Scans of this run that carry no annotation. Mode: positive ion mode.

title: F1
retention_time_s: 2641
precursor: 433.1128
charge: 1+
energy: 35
peak_mz,int
287.136,1.00

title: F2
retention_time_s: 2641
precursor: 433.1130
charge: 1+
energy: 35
peak_mz,int
287.136,1.00
288.129,0.02

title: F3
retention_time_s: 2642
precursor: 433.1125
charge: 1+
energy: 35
peak_mz,int
287.126,1.00

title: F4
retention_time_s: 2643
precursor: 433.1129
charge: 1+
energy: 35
peak_mz,int
287.105,1.00
288.056,0.03

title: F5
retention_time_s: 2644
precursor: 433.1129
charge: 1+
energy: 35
peak_mz,int
287.104,1.00

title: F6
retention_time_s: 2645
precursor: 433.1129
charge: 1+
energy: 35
peak_mz,int
287.067,1.00
288.102,0.02

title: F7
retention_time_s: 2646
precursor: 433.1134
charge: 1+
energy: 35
peak_mz,int
287.138,1.00

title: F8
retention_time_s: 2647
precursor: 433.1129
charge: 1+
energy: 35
peak_mz,int
287.113,1.00

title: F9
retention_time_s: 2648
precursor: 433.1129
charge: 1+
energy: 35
peak_mz,int
287.064,1.00
288.072,0.03
415.069,0.02

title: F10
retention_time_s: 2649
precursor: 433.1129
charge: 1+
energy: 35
peak_mz,int
287.100,1.00
415.086,0.03

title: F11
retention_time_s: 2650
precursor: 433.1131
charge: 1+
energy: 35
peak_mz,int
287.069,1.00
415.135,0.03

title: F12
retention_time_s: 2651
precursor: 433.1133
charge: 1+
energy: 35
peak_mz,int
287.142,1.00
415.058,0.06
288.106,0.03

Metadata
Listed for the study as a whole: Lotus japonicus, blank sample
Acquired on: LTQ-FT (Thermo Fisher Scientific)
Sample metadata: tissue: flower; ecotype: MG-20; organism: Lotus japonicus
Study: Lotus japonicus flower metabolite analysis
Repository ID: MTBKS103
